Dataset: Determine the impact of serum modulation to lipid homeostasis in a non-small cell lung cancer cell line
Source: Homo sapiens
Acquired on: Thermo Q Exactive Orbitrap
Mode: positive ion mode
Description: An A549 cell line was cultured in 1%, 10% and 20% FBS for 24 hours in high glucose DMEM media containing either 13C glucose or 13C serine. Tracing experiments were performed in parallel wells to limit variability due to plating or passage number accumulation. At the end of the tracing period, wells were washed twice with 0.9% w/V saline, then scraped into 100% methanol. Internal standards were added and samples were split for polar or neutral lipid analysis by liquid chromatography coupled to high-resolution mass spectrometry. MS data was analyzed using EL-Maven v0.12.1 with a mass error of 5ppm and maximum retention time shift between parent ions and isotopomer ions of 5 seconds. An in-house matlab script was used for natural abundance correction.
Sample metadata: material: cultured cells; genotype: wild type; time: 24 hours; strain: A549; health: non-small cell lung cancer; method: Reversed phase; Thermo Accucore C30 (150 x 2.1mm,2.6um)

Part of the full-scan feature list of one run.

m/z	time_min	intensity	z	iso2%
204.123	2.26	1.4e5	-	-
297.130	2.26	1.2e5	-	-
311.089	2.26	1.2e5	-	-
265.104	2.26	7.8e4	-	-
351.141	2.26	6.8e4	-	-
251.125	2.26	6.3e4	-	-
281.135	2.27	8.3e4	-	-
443.225	2.28	6.4e4	-	-
323.146	2.29	2.0e5	1	-
339.141	2.29	1.3e5	-	-
311.146	2.30	2.0e5	-	-
381.188	2.30	1.7e5	-	-
325.162	2.30	1.7e5	-	-
367.172	2.30	1.5e5	-	-
272.149	2.30	1.2e5	-	-
327.141	2.30	1.1e5	-	-
351.177	2.30	1.1e5	-	-
260.149	2.30	1.0e5	-	-
411.199	2.30	8.4e4	-	-
365.157	2.30	7.4e4	-	-
267.156	2.30	7.1e4	-	-
395.167	2.30	6.9e4	-	-
337.125	2.30	6.1e4	-	-
274.165	2.31	2.6e5	-	-
290.159	2.31	2.1e5	-	-
288.180	2.31	1.6e5	-	-
337.162	2.31	1.6e5	-	-
369.188	2.31	1.4e5	-	-
397.183	2.31	1.4e5	-	-
267.120	2.31	1.4e5	-	-
309.130	2.31	1.4e5	-	-
374.217	2.31	1.3e5	-	-
339.120	2.31	1.3e5	-	-
215.125	2.31	1.1e5	-	-
343.172	2.31	1.1e5	-	-
220.118	2.31	1.1e5	-	-
355.172	2.31	1.1e5	-	-
313.162	2.31	9.5e4	-	-
369.131	2.31	8.4e4	-	-
332.170	2.31	8.0e4	-	-
379.172	2.31	7.9e4	-	-
343.115	2.31	7.6e4	-	-
286.164	2.31	7.6e4	-	-
345.131	2.31	7.1e4	-	-
409.183	2.31	6.6e4	-	-
321.130	2.31	6.6e4	-	-
302.159	2.31	6.2e4	-	-
325.105	2.31	6.2e4	-	-
353.157	2.32	1.5e5	-	-
293.135	2.32	7.0e4	-	-
300.180	2.33	1.2e5	-	-
327.177	2.33	9.3e4	-	-
339.178	2.34	8.5e4	-	-
423.198	2.34	6.9e4	-	-
227.128	2.34	6.0e4	-	-
341.157	2.35	1.9e5	-	-
304.175	2.35	1.7e5	-	-
295.151	2.35	1.2e5	-	-
385.183	2.35	1.2e5	-	-
413.157	2.35	7.9e4	-	-
455.225	2.35	7.3e4	-	-
313.104	2.35	7.0e4	-	-
332.206	2.36	2.1e5	-	-
341.136	2.36	9.7e4	-	-
457.241	2.36	6.9e4	-	-
276.180	2.37	1.3e5	-	-
316.175	2.37	1.2e5	-	-
357.188	2.37	6.3e4	-	-
409.219	2.37	6.2e4	-	-
309.167	2.38	8.8e4	-	-
365.193	2.38	6.9e4	-	-
383.204	2.39	1.3e5	-	-
355.115	2.39	1.1e5	-	-
330.191	2.39	1.1e5	-	-
415.173	2.39	8.8e4	-	-
390.212	2.39	8.6e4	-	-
395.204	2.39	7.3e4	-	-
413.214	2.39	7.1e4	-	-
353.136	2.39	7.0e4	-	-
334.186	2.40	2.6e5	-	-
448.254	2.40	1.0e5	-	-
346.186	2.40	8.8e4	-	-
385.162	2.40	8.0e4	-	-
353.193	2.40	7.3e4	-	-
427.230	2.40	7.0e4	-	-
371.146	2.40	6.3e4	-	-
344.206	2.41	1.2e5	-	-
425.214	2.41	1.2e5	-	-
404.228	2.41	1.1e5	-	-
327.120	2.41	8.9e4	-	-
439.230	2.41	8.3e4	-	-
376.196	2.41	6.6e4	-	-
364.196	2.41	6.4e4	-	-
457.183	2.41	6.4e4	-	-
441.246	2.41	6.1e4	-	-
376.233	2.42	2.8e5	1	-
302.196	2.42	2.5e5	-	-
645.272	2.42	2.5e5	-	-
413.120	2.42	1.9e5	-	-
334.222	2.42	1.6e5	-	-
399.199	2.42	1.4e5	-	-
358.222	2.42	1.3e5	-	-
306.191	2.42	1.3e5	-	-
292.175	2.42	1.1e5	-	-
383.146	2.42	1.1e5	-	-
383.167	2.42	1.0e5	-	-
462.269	2.42	8.0e4	-	-
314.196	2.42	7.9e4	-	-
430.243	2.42	7.5e4	-	-
441.188	2.42	7.3e4	-	-
278.159	2.42	7.2e4	-	-
386.217	2.42	6.7e4	-	-
258.170	2.42	6.6e4	-	-
458.274	2.42	6.4e4	-	-
444.259	2.42	6.3e4	-	-
371.204	2.42	6.1e4	-	-
360.201	2.43	1.2e5	-	-
320.206	2.44	2.1e5	-	-
290.196	2.44	1.5e5	-	-
388.233	2.44	1.2e5	-	-
441.209	2.44	8.3e4	-	-
336.201	2.45	2.1e5	-	-
416.264	2.45	1.1e5	-	-
401.157	2.45	9.9e4	-	-
330.227	2.45	9.4e4	-	-
506.296	2.45	6.1e4	-	-
392.227	2.46	1.7e5	-	-
357.131	2.46	1.6e5	-	-
397.162	2.46	9.4e4	-	-
344.243	2.46	6.8e4	-	-
360.238	2.47	1.9e5	-	-
418.243	2.47	1.4e5	-	-
304.212	2.47	1.2e5	-	-
434.275	2.47	1.1e5	-	-
372.238	2.47	7.2e4	-	-
283.154	2.47	6.5e4	-	-
255.159	2.47	6.4e4	-	-
348.238	2.48	1.4e5	-	-
316.212	2.48	1.3e5	-	-
318.227	2.49	8.8e4	-	-
422.274	2.52	9.8e4	-	-
362.253	2.52	8.0e4	-	-
446.275	2.53	9.9e4	-	-
394.243	2.53	9.8e4	-	-
406.279	2.53	7.4e4	-	-
432.259	2.54	1.4e5	-	-
399.141	2.54	1.3e5	-	-
392.264	2.54	9.7e4	-	-
434.238	2.54	8.1e4	-	-
490.301	2.54	7.7e4	-	-
364.233	2.55	2.4e5	1	-
404.264	2.55	1.8e5	-	-
378.248	2.55	1.2e5	-	-
374.253	2.55	1.1e5	-	-
408.259	2.55	9.7e4	-	-
386.253	2.55	8.7e4	-	-
420.259	2.57	1.9e5	-	-
402.248	2.57	1.4e5	-	-
436.254	2.57	1.2e5	-	-
478.301	2.57	7.5e4	-	-
228.196	2.57	6.1e4	-	-
450.269	2.58	9.2e4	-	-
430.280	2.58	7.4e4	-	-
332.243	2.60	6.7e4	-	-
476.285	2.61	1.2e5	-	-
388.269	2.61	9.7e4	-	-
448.290	2.62	1.3e5	-	-
464.285	2.63	1.1e5	-	-
418.279	2.63	8.7e4	-	-
460.290	2.64	1.1e5	1	-
462.306	2.64	7.6e4	-	-
379.215	2.64	6.1e4	-	-
376.259	2.67	1.1e5	1	-
504.317	2.79	6.4e4	-	-
275.277	2.87	7.1e4	-	-
230.248	2.90	8.1e4	-	-
285.290	2.92	1.3e5	-	-
492.280	2.92	7.6e4	-	-
240.232	2.93	8.4e4	-	-
343.295	3.01	7.7e4	-	-
305.303	3.08	2.6e5	-	-
288.921	3.21	6.2e4	-	-
267.172	3.69	2.7e5	-	-
371.326	3.79	6.7e4	1	-
360.232	4.88	1.1e5	-	-
315.174	4.92	1.5e5	-	-
487.355	4.95	1.8e5	-	-
530.288	5.02	7.7e4	-	-
360.362	6.54	1.9e5	-	-
522.355	6.66	2.3e5	-	-
292.284	6.79	6.9e4	-	-
550.350	6.80	7.7e4	-	-
275.257	6.88	9.8e4	-	-
516.389	7.75	8.6e4	-	-
602.447	7.80	7.0e4	-	-
473.339	8.06	9.5e4	1	-
514.395	8.49	6.2e4	-	-
270.315	9.11	9.0e4	-	-
546.353	9.67	6.0e4	-	-
607.456	9.73	6.8e4	-	-
